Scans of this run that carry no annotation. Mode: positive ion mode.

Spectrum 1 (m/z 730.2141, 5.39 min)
**LARGE (33-100%)** 434.0730	416.0629	149.0585
**MEDIUM (8-33%)** 527.6805	435.0818	417.0663	413.2668	375.1333	315.1225	215.0184	197.0110	179.0052	160.9917	105.0334

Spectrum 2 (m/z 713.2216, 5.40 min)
**LARGE (33-100%)** 417.0843	399.0737
**MEDIUM (8-33%)** 559.6307	418.0869	400.0833	349.0895	337.1094	309.3645	286.0625	197.0138	179.0035	160.9925	149.0600	105.0313

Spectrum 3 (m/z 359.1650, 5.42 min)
**LARGE (33-100%)** 149.0598
**MEDIUM (8-33%)** 163.0736	105.0322
**SMALL (0-8%)** 343.2498	339.2565	291.3086	271.2224	178.1723	164.0803	150.0631	135.0455	111.1177	109.0983	100.9858

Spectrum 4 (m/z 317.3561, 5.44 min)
**LARGE (33-100%)** 149.0603
**MEDIUM (8-33%)** 150.0631	105.0333

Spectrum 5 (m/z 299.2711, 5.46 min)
**LARGE (33-100%)** 284.2928	258.2498	257.2471
**MEDIUM (8-33%)** 275.2574	266.2868	239.2376	179.1416	167.1441	163.1456	155.1436	151.1126	141.1236	125.0955	111.1171

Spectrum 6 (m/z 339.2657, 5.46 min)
**LARGE (33-100%)** 337.1057
**SMALL (0-8%)** 337.2349	141.9560

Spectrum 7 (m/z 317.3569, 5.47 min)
**LARGE (33-100%)** 149.0598
**MEDIUM (8-33%)** 264.2350	263.2340	155.1017	150.0622	111.1159	105.0350
**SMALL (0-8%)** 280.2416	181.1598	153.0796	149.1313	125.0266	97.0990	91.0534

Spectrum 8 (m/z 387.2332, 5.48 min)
**LARGE (33-100%)** 237.1487	191.1073
**MEDIUM (8-33%)** 369.1975	252.1139	238.1517	192.1100	175.1098	173.0959	135.0827
**SMALL (0-8%)** 385.2551	235.1008	145.0616	132.0587	107.0528

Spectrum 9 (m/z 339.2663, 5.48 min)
**LARGE (33-100%)** 337.1047
**SMALL (0-8%)** 337.1968	280.2614	263.2308	239.2373	154.9894	113.0627	99.0789	95.0868

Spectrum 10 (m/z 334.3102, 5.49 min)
**LARGE (33-100%)** 149.0592
**MEDIUM (8-33%)** 150.0638	105.0326
**SMALL (0-8%)** 332.3145	326.1656	282.2587	223.0675	151.0716	149.0962	135.0502	133.0980	123.0514	115.0394	114.1030

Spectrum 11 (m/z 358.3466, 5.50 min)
**LARGE (33-100%)** 163.0757
**MEDIUM (8-33%)** 340.3188	322.3105	311.1224	282.2754	165.0838	105.0329
**SMALL (0-8%)** 306.2879	281.2075	271.1330	194.9475	189.1644	155.1093	144.0752

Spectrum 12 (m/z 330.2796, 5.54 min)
**LARGE (33-100%)** 149.0605	105.0329
**MEDIUM (8-33%)** 295.2273	277.2185	150.0652	109.1024
**SMALL (0-8%)** 278.2271	275.1657	259.2173	209.0858	195.1447	161.1330	139.1096	95.0887

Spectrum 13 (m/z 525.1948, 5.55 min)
**LARGE (33-100%)** 523.3165	413.1243	371.1661	360.2749	338.2827	337.2730	230.1068	225.9159	225.1545	195.1030	185.1039	166.0970	140.1198	99.0413

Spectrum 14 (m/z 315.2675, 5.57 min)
**LARGE (33-100%)** 279.2332	263.2377	149.0604
**MEDIUM (8-33%)** 280.2346	253.2537	245.2275	233.2270	194.1627	171.1012	169.1243	135.1181	127.1116	109.1019	105.0324

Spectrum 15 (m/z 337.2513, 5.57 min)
**LARGE (33-100%)** 335.2245	321.3147	320.2821	283.2482	263.2404	221.1096	198.1137	179.1848	179.1476	159.9591	149.0598	146.0867	141.9688	98.1037

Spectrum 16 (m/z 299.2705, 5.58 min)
**LARGE (33-100%)** 257.2454
**MEDIUM (8-33%)** 281.2445	275.2578	258.2487	253.2519	246.2258	239.2359	235.2419	141.1284	123.1161	109.1045	95.0861
**SMALL (0-8%)** 181.1222	107.0480

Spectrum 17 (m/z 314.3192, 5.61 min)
**LARGE (33-100%)** 296.2937	149.0600
**MEDIUM (8-33%)** 312.3323	298.3074	297.2977	295.2313	278.2870	266.2825	248.9938	245.2236	225.2214	150.0605	137.0933	105.0344

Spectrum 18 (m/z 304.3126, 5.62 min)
**LARGE (33-100%)** 289.1950	267.2653	231.8654	213.2373	212.2414	153.1263	132.0770	91.0553
**MEDIUM (8-33%)** 285.2798

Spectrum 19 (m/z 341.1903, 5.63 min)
**LARGE (33-100%)** 191.1063	163.0759	133.0632
**MEDIUM (8-33%)** 326.1484	325.1413	192.1115	173.0957	145.0641	135.0803	117.0709	115.0528	107.0480	105.0692	105.0328

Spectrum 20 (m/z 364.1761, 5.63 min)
**LARGE (33-100%)** 331.2083	285.2931	277.2111	253.2218	249.0190	243.1014	192.1182	163.0758	144.0824	143.1151	137.0887	133.1003	105.0711	99.0770

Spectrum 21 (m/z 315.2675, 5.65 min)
**LARGE (33-100%)** 149.0596
**MEDIUM (8-33%)** 280.2362	279.2335	261.2205	233.2299	187.1126	150.0641	149.1302	141.1280	105.0328
**SMALL (0-8%)** 297.2446	157.0847	121.0994	119.0855

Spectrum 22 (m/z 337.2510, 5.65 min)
**LARGE (33-100%)** 335.1311	325.1442	317.1835	304.2385	249.9391	227.1818	219.1717	208.1411	191.1274	187.0974	181.0848	146.0940

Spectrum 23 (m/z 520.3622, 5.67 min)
**LARGE (33-100%)** 502.3263	501.3193	361.1608	331.1431	321.1736	184.0721	163.0755	149.1011	125.0010	109.1004	104.1061
**MEDIUM (8-33%)** 424.4839	265.1058	173.1160

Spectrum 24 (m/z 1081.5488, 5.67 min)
**LARGE (33-100%)** 155.0697
**MEDIUM (8-33%)** 624.8268	460.1222	451.1170	443.0332	408.1768	389.1779	361.1116	347.1828	261.1295	217.1057	173.0783	156.0767	127.0756

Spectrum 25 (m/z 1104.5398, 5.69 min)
**LARGE (33-100%)** 1099.5133	460.9199	271.0979	201.1306	191.0806	185.0822	167.1106	165.1272	163.0745	161.1355	149.1010	140.1150	125.0598	105.0721

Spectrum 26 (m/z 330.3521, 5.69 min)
**LARGE (33-100%)** 149.0594
**MEDIUM (8-33%)** 315.1224	312.3252	293.2130	163.0742	150.0623	105.0323
**SMALL (0-8%)** 316.1574	314.1879	263.9505	255.0632	247.1744	153.0893	119.0529

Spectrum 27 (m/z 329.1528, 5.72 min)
**LARGE (33-100%)** 163.0743	149.0601
**MEDIUM (8-33%)** 295.2353	286.2825	285.2773	268.2648	164.0780	119.0489	105.0348	91.0538
**SMALL (0-8%)** 297.3080	135.1171	129.0736	120.0495

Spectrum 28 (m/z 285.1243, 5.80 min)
**LARGE (33-100%)** 163.0752
**MEDIUM (8-33%)** 252.2038	231.0790	226.2538	215.2045	205.1944	167.1467	164.0822	148.0300	125.0955	109.1025	105.0351	103.0744	97.1000

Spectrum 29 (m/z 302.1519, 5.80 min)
**LARGE (33-100%)** 163.0754
**MEDIUM (8-33%)** 164.0791	105.0335
**SMALL (0-8%)** 285.2776	285.0044	276.2700	260.0503	215.1987	198.1530	135.0825

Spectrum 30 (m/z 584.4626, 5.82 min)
**LARGE (33-100%)** 576.4280	575.9244	402.3603	340.3517	261.1082	163.0741
**MEDIUM (8-33%)** 581.3482	550.7910	462.3639	362.1589	333.6986	302.1422	289.6821	211.1955

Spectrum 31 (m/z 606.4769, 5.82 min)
**LARGE (33-100%)** 603.3830	598.9332	598.4393	597.9326	565.4072	560.4938	338.1039	337.1098	323.0711	307.1034	151.1156
**MEDIUM (8-33%)** 490.4108	374.3290	292.0624

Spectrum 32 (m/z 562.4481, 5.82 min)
**LARGE (33-100%)** 554.9152	554.4119	553.9076	340.3583	296.3310	293.2163
**MEDIUM (8-33%)** 553.0329	500.9989	427.2410	424.2855	416.3663	368.7875	336.2354	145.0864

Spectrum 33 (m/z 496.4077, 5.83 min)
**LARGE (33-100%)** 488.3735	487.8727
**MEDIUM (8-33%)** 489.3824	488.8746	478.2888	470.9795	466.0779	444.3986	416.3657	402.3615	340.3531	336.2422	303.2755	296.3341

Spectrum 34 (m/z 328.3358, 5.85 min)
**LARGE (33-100%)** 310.3111
**MEDIUM (8-33%)** 311.3157	286.2831	285.2798	280.2968	267.2724	149.0587	109.1013
**SMALL (0-8%)** 318.2539	303.2915	292.2987	149.1497	135.1149	127.0802

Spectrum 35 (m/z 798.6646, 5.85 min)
**LARGE (33-100%)** 795.4454	657.3847	615.3366	574.3859	500.3363	319.2265	296.3316	292.2095	283.1614	245.1667	210.1135	205.1574	123.1221	100.1107

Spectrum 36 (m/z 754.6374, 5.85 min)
**LARGE (33-100%)** 751.5462	532.4506	525.2814	515.3271	447.2239	386.2432	329.1780	298.1624	292.2173	227.2048	211.0887	175.9898	173.0977	159.1255

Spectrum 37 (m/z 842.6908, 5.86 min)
**LARGE (33-100%)** 840.3773	840.1505	824.5396	639.8906	381.2681	357.8888	336.2357	311.3121	298.3376	296.3276	290.6881	184.0722	169.1964	117.1151

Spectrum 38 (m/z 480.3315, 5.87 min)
**LARGE (33-100%)** 339.2891
**MEDIUM (8-33%)** 477.8549	445.2872	435.2382	397.2809	351.2213	343.1530	341.2972	340.2947	212.1529	211.1377	141.1134	137.0980	107.0501

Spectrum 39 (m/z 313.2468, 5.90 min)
**LARGE (33-100%)** 279.2319	191.0202	167.0696	153.0560	149.0586	126.0691	115.1098
**MEDIUM (8-33%)** 231.2091	221.0979	189.1125	183.0943	151.1107	149.0963	105.0366

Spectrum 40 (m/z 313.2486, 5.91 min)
**LARGE (33-100%)** 149.0611
**MEDIUM (8-33%)** 311.1402	295.1285	279.2300	261.2155	235.2351	230.0708	197.0156	191.1439	151.1450	150.0562	115.0309	105.0336	101.0618

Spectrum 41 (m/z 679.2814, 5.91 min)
**LARGE (33-100%)** 365.1365	337.1047
**MEDIUM (8-33%)** 366.1408	338.1070	337.1831	317.1783
**SMALL (0-8%)** 677.3466	625.4320	453.2438	335.1848	188.9923	179.1291	177.1098	125.1089

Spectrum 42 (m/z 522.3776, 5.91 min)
**LARGE (33-100%)** 184.0737
**MEDIUM (8-33%)** 519.8688	504.3398	185.0801	177.1072	124.9974
**SMALL (0-8%)** 487.3427	463.8188	349.6880	305.2000	245.1291	227.1590	151.1132	126.0134

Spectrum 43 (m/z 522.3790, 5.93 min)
**LARGE (33-100%)** 184.0733
**MEDIUM (8-33%)** 354.1424	339.2904	237.1501	185.0759	124.9997
**SMALL (0-8%)** 487.1714	363.2154	363.1169	355.1446	340.3010	280.7444	204.1647	176.1269

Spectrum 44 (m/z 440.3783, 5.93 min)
**LARGE (33-100%)** 423.3314	283.1741
**MEDIUM (8-33%)** 424.3335	284.1708	274.2480	273.2420	230.2203	229.2176	221.1372	177.1134	134.0878	133.0860	129.0691
**SMALL (0-8%)** 185.1884

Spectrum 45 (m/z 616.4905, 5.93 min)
**LARGE (33-100%)** 610.9457	599.4337	273.2459	177.1124	133.0867
**MEDIUM (8-33%)** 611.4619	600.4395	425.2544	365.1352	283.1747	229.2213	221.1363	185.1920	105.0338

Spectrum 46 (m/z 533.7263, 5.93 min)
**LARGE (33-100%)** 503.1395	362.1285
**MEDIUM (8-33%)** 523.8878	505.1391	504.1394	364.1295	363.1313	163.0752	105.0342
**SMALL (0-8%)** 531.4000	531.3525	507.1254	381.1007	360.7076

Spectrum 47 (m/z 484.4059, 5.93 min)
**LARGE (33-100%)** 468.3616	467.3554
**MEDIUM (8-33%)** 338.0419	328.2026	327.2023	273.2407	229.2171	177.1123	163.0747	141.1120	133.0853
**SMALL (0-8%)** 379.3058	185.1900	105.0336

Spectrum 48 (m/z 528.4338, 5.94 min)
**LARGE (33-100%)** 511.3834
**MEDIUM (8-33%)** 523.3848	513.3899	512.3902	371.2250	317.2682	273.2431	230.2186	229.2160	221.1353	177.1122	133.0857
**SMALL (0-8%)** 362.1205	185.1908

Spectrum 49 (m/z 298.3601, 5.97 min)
**LARGE (33-100%)** 257.2471
**MEDIUM (8-33%)** 280.0653	275.2559	258.2508	239.2442	239.2208	224.0165	220.1914	210.9905	169.1577	153.1313	149.1279	123.1177	97.1020

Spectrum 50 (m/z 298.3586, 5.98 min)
**LARGE (33-100%)** 257.2477
**MEDIUM (8-33%)** 279.2341	275.2557	265.1796	259.2559	240.2348	239.2364	235.2138	219.2130	203.0640	191.1604	148.0470	123.1167	111.0843

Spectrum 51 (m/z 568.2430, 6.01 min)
**LARGE (33-100%)** 341.1017	193.0853	149.0597
**MEDIUM (8-33%)** 385.1236	342.1037	150.0646	105.0329
**SMALL (0-8%)** 562.4141	295.7436	227.1249	194.0878	151.0652	133.0859	105.0090

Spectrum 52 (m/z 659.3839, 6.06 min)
**LARGE (33-100%)** 365.1364
**MEDIUM (8-33%)** 367.1321	366.1388	317.2064
**SMALL (0-8%)** 399.0817	374.1134	370.1172	365.8266	319.1880	316.1962	184.0773	163.0746	137.1328	135.0824

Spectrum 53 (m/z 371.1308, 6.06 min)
**LARGE (33-100%)** 283.2635	163.0749	105.0335
**MEDIUM (8-33%)** 368.1406	310.3160	309.0930	261.1767	235.0051	210.9898	202.2090	181.0168	164.9944	147.0778	106.0394

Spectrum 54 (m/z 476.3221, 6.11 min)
**LARGE (33-100%)** 309.2059	191.1072
**MEDIUM (8-33%)** 459.2733	253.1413	192.1110	163.0864	135.0805
**SMALL (0-8%)** 324.1733	251.1103	234.1049	173.0977	145.0661	132.0997	107.0473

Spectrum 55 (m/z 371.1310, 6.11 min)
**LARGE (33-100%)** 163.0752	105.0332
**MEDIUM (8-33%)** 369.3487	369.1500	369.1172	310.0931	269.0101	255.0154	237.2241	183.0080	165.0011	164.0793	106.0329
**SMALL (0-8%)** 133.0910

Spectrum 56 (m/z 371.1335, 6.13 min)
**LARGE (33-100%)** 163.0747	105.0340
**MEDIUM (8-33%)** 368.1417	310.0949	295.0485	293.0334	283.2625	193.0185	164.0771
**SMALL (0-8%)** 356.2804	295.0284	203.1374	145.0648	106.0386

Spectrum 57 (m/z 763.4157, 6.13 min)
**LARGE (33-100%)** 422.2368	421.2321
**MEDIUM (8-33%)** 437.0931	365.1337	221.0545	146.9809
**SMALL (0-8%)** 761.4593	435.0895	423.2367	419.0794	417.0748	366.1355	321.1443	163.0740

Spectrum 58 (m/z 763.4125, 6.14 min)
**LARGE (33-100%)** 421.2326
**MEDIUM (8-33%)** 422.2355	365.1375
**SMALL (0-8%)** 321.1421	221.0522

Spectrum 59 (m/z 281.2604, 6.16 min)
**LARGE (33-100%)** 266.2065	264.2439	263.2382	245.2258	181.1588	181.1194	175.1505	141.0957	139.1487	135.1207	133.1001	125.1323	119.0848	95.0841

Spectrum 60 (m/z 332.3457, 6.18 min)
**LARGE (33-100%)** 149.0611	105.0347
**MEDIUM (8-33%)** 330.3128	329.1163	293.1661	241.2687	240.2687	175.1466	159.1152	150.0627	133.0956	106.0731	92.0597	91.0536

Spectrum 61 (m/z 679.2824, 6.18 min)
**LARGE (33-100%)** 365.1354
**MEDIUM (8-33%)** 366.1390	338.1069	337.1036
**SMALL (0-8%)** 642.4070	625.4031	381.1023	367.1451	314.8718	288.1679	156.1001	134.0929	133.0887	121.1007

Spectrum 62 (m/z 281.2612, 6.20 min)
**LARGE (33-100%)** 264.2412	263.2349	246.2321	245.2255	135.1164	125.1325	111.1165	109.1021
**MEDIUM (8-33%)** 237.2221	195.1724	161.1312	149.1323	133.1007	111.0821

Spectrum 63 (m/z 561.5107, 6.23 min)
**LARGE (33-100%)** 543.4752	500.1401	433.4852	335.1229	275.7431	252.1787	251.1253	249.2385	161.0900	145.1175	141.0934	131.0831	114.1030	107.0829

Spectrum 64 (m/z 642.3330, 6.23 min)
**LARGE (33-100%)** 335.1261	313.1440	205.0863
**MEDIUM (8-33%)** 314.1457	149.0237	91.0547
**SMALL (0-8%)** 634.4598	633.9664	488.1844	315.1536	315.1239	239.0670	165.1228	150.0274

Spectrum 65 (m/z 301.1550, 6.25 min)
**LARGE (33-100%)** 258.2539	257.2426	245.0758	169.0515
**MEDIUM (8-33%)** 293.1573	289.1610	245.2285	239.2389	230.1007	217.8783	195.1724	123.1153	109.0938	95.0906

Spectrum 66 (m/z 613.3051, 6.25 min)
**LARGE (33-100%)** 337.1054	336.1266	335.1254
**MEDIUM (8-33%)** 313.7545	302.1451	301.1428	133.0864
**SMALL (0-8%)** 541.8174	517.4771	496.3280	462.2952	325.7741	309.2455	147.1170

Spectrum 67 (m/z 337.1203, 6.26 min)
**LARGE (33-100%)** 335.1230
**MEDIUM (8-33%)** 335.1819	334.1598	317.1514	311.1328	308.1905	273.1130	257.0993	220.9677	205.1230	191.1795	177.0938	119.0810

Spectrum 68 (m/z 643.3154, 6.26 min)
**LARGE (33-100%)** 365.1365
**MEDIUM (8-33%)** 634.9713	634.4684	366.1401	335.1266
**SMALL (0-8%)** 633.9620	263.2371	261.0642	239.0343	221.1362	147.0856	133.0887	121.0657	106.0710

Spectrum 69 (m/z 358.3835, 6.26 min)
**LARGE (33-100%)** 163.0753
**MEDIUM (8-33%)** 301.1423	164.0812	105.0333
**SMALL (0-8%)** 342.2216	221.1204	216.0364	214.9886	204.9806	178.0953	177.0940	106.0365	105.0672	97.9659

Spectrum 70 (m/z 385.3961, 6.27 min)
**LARGE (33-100%)** 324.3260
**MEDIUM (8-33%)** 349.2752	342.1239	325.3286	124.1189
**SMALL (0-8%)** 365.3250	327.0206	301.1357	277.0686	205.0376	187.1027	153.0869	132.0061	97.9698

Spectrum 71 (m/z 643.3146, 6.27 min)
**LARGE (33-100%)** 366.1398	365.1358
**MEDIUM (8-33%)** 634.9678	633.9782	498.8649	459.2800	457.3286	367.1460	343.2209	234.0989	210.1177	204.1788	151.0715	145.1055

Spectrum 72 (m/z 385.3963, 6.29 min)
**LARGE (33-100%)** 324.3274
**MEDIUM (8-33%)** 383.2017	325.3326	301.1429
**SMALL (0-8%)** 369.7388	366.2414	365.1807	339.2345	326.1799	226.0623	221.1983	200.0606	189.1179	127.1115

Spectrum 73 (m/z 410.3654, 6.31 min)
**LARGE (33-100%)** 393.3210	239.1479	177.1120
**MEDIUM (8-33%)** 394.3235	349.2960	349.1436	301.1357	253.0224	243.2259	219.0391	199.2068	149.0572	133.0850	105.0328

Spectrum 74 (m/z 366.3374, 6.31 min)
**LARGE (33-100%)** 350.2966	349.2953
**MEDIUM (8-33%)** 363.2455	301.1599	245.1063	243.2278	243.1060	241.2063	234.0441	231.0608	225.1187	195.1210	177.1130	133.0844

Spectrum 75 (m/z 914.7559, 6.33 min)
**LARGE (33-100%)** 677.9710	512.3431	445.1530	425.3197	380.2545	352.1756	336.2358	325.3712	324.3616	322.2169	193.0892	188.9948	107.0891	100.1146

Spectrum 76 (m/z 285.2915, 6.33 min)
**LARGE (33-100%)** 276.2749	229.2209	205.1942	150.1370	149.1319	145.1246	135.1158	135.0455	131.1076	113.0584	111.0779	109.1024	103.0763	95.0829

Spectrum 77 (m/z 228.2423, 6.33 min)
**LARGE (33-100%)** 204.9664	195.1113	193.1362	186.1168	179.0571	163.9617	149.1277	149.0573	147.1170	143.9296	135.0801	117.0999	114.9732	102.0816

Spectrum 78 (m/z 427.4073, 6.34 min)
**LARGE (33-100%)** 324.3267
**MEDIUM (8-33%)** 325.3283
**SMALL (0-8%)** 425.3335	326.3317	159.1128

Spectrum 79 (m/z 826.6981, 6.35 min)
**LARGE (33-100%)** 799.5378	763.3536	657.9094	647.0364	501.3703	483.3617	324.3668	313.2719	245.1387	227.1271	175.1046	155.1107	116.1049
**MEDIUM (8-33%)** 301.1323

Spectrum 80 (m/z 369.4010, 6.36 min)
**LARGE (33-100%)** 367.1319	345.2080	330.2175	328.2046	327.1983	325.3305	324.3234	283.1680	277.2772	178.1325	175.1493	161.0927	155.1107	151.0276

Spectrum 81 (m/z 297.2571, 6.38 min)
**LARGE (33-100%)** 251.2363	183.1381
**MEDIUM (8-33%)** 279.2341	257.2484	252.2395	233.2252	184.1386	169.1579	141.1280
**SMALL (0-8%)** 239.2387	127.1124	121.0990	109.0991	95.0860

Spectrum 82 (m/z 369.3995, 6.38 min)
**LARGE (33-100%)** 367.1303	347.2099	346.2119	345.2094	328.2025	327.1973	324.3259	310.1902	268.0100	227.1264
**MEDIUM (8-33%)** 330.2499	311.1504	307.8556	285.2761

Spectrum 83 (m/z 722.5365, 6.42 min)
**LARGE (33-100%)** 706.4819	705.4733	644.3585	641.3541	581.8487	408.1565	379.1504	375.2602	366.1567	365.1379	247.2122	175.0729	151.1130	141.1642

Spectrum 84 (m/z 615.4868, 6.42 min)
**LARGE (33-100%)** 319.2243
**MEDIUM (8-33%)** 613.3868	320.2269	320.1859	301.2115
**SMALL (0-8%)** 613.9338	597.4712	461.2442	415.3010	379.1556	355.2304	243.7386	223.1274	175.0927

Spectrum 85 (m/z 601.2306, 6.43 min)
**LARGE (33-100%)** 594.9161	593.9240	581.3596	501.3056	361.7313	342.7588	307.1512	260.1495	233.0752	227.1327	225.1126	192.1180	173.1002	105.0330

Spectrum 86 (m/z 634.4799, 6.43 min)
**LARGE (33-100%)** 617.4211
**MEDIUM (8-33%)** 619.4240	618.4289	491.2820	455.3622	454.3549	391.2053	339.1568	317.1727	244.1548	211.8459	199.0831	177.1129	146.0963

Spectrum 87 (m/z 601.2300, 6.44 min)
**LARGE (33-100%)** 578.4010	560.2704	502.5574	494.3015	461.8679	425.2500	345.2479	320.2357	227.2389	205.1002	164.0738	163.0719	159.1153	133.0828

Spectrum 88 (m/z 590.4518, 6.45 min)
**LARGE (33-100%)** 573.3939	133.0863
**MEDIUM (8-33%)** 574.3993	529.3746	447.2604	335.2539	317.2512	291.2299	247.2037	121.0635
**SMALL (0-8%)** 383.2011	295.2239	221.1385	135.1171

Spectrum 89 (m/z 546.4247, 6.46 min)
**LARGE (33-100%)** 530.3805	529.3698	403.2307
**MEDIUM (8-33%)** 534.0339	531.3781	485.3378	336.2638	291.2321	221.1369	211.1329	177.1093	133.0854	107.0829	105.0334

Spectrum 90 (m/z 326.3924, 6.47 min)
**LARGE (33-100%)** 303.2913	285.2763	267.2667	183.0995
**MEDIUM (8-33%)** 249.2605	223.2047	186.2281	183.1278	169.1239	165.0940	136.0825	135.1148	121.0678	114.1306

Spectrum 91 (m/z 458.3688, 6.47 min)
**LARGE (33-100%)** 441.3196	315.1791
**MEDIUM (8-33%)** 442.3245	397.2899	317.1820	316.1826	133.0873	121.0655
**SMALL (0-8%)** 443.3254	413.3413	410.8523	363.3144	271.1573	177.1108

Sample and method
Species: Homo sapiens
Acquired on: maXis
Run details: material: skin swab
Project: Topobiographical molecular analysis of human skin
